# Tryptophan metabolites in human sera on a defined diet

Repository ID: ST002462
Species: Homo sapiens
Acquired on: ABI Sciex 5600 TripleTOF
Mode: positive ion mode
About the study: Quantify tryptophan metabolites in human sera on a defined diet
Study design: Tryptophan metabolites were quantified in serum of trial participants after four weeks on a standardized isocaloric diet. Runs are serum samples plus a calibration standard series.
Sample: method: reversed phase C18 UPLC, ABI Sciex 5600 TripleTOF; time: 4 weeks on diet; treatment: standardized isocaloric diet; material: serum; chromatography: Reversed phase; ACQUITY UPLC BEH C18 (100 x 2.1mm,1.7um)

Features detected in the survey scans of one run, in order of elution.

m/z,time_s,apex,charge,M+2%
429.366,936,8.7e2,1,-
283.293,938,1.1e4,1,3
265.280,938,8.2e3,1,3
247.267,941,2.0e3,1,-
451.215,941,1.9e3,1,-
242.272,943,3.4e3,-,-
348.325,943,3.0e3,1,-
326.340,943,2.6e3,1,-
473.200,943,9.5e2,-,-
485.367,948,6.1e3,1,-
449.200,948,3.3e3,1,-
471.184,948,1.2e3,-,-
336.362,948,9.9e2,1,-
469.442,948,9.0e2,1,-
308.328,950,1.6e3,-,-
285.309,959,8.5e2,1,-
280.293,961,8.4e4,1,5
263.265,961,1.5e4,-,-
245.251,961,6.2e3,-,-
264.268,961,5.0e3,1,-
302.278,961,4.2e3,1,4
246.255,961,2.0e3,-,-
279.410,961,1.7e3,-,-
184.188,961,1.4e3,1,-
198.204,961,1.3e3,1,-
165.179,961,1.0e3,1,-
179.196,961,1.0e3,1,-
170.170,961,1.0e3,-,-
283.300,961,9.4e2,-,-
122.106,961,9.0e2,-,-
410.809,961,8.1e2,-,-
224.224,961,8.0e2,-,-
142.135,961,7.3e2,-,-
156.153,961,7.2e2,-,-
310.344,968,7.9e3,1,3
268.291,973,4.6e3,1,-
255.223,973,8.7e2,-,-
343.325,980,2.3e3,2,-
336.316,980,1.4e3,2,-
384.369,980,1.4e3,2,-
398.386,980,1.3e3,2,-
283.294,980,1.2e3,1,-
385.376,980,9.7e2,1,-
370.353,980,7.4e2,2,-
397.379,984,9.3e2,2,-
360.363,984,7.3e2,-,-
499.384,987,9.6e2,-,-
355.326,987,8.8e2,1,-
380.320,989,2.0e3,1,4
200.184,989,1.4e3,1,-
268.292,991,1.0e3,1,-
228.219,996,1.0e3,-,-
338.379,998,6.7e4,1,5
279.262,998,1.0e4,1,-
437.339,1003,1.6e3,1,-
321.350,1003,1.2e3,1,-
487.416,1003,9.6e2,-,-
329.307,1005,5.9e3,2,-
56.053,1005,1.5e3,-,-
184.091,1005,8.6e2,1,-
256.290,1012,1.4e5,-,-
257.294,1012,4.5e4,1,1
255.484,1012,2.3e3,-,-
278.274,1012,9.1e2,-,-
380.321,1014,1.0e3,1,-
340.395,1021,1.7e3,-,-
413.313,1024,1.3e4,1,9
391.328,1024,7.9e3,1,9
279.189,1024,1.9e3,1,-
149.037,1024,1.6e3,1,-
261.176,1024,1.5e3,1,-
350.333,1024,8.6e2,2,-
113.142,1024,8.3e2,1,-
398.808,1024,7.5e2,2,-
400.376,1024,7.3e2,1,-
352.254,1028,1.2e3,-,-
54.012,1040,6.8e3,-,-
283.312,1047,1.3e5,1,1
265.280,1047,1.4e4,1,-
247.268,1047,4.0e3,1,-
304.294,1047,3.0e3,1,3
283.013,1047,2.9e3,-,-
282.309,1049,2.4e5,-,-
329.283,1049,7.4e2,-,-
269.254,1053,2.5e3,1,-
54.012,1063,5.2e3,-,-
56.052,1063,1.1e3,-,-
60.048,1063,1.0e3,-,-
398.808,1063,8.0e2,-,-
122.107,1063,7.6e2,-,-
282.309,1072,1.3e5,-,-
283.312,1072,5.9e4,1,1
265.280,1072,6.4e3,1,2
54.012,1072,5.7e3,-,-
281.419,1072,1.6e3,-,-
247.268,1074,2.2e3,1,-
304.294,1074,1.7e3,-,-
305.281,1081,6.6e3,1,4
287.268,1081,9.5e2,1,-
56.053,1090,1.0e3,-,-
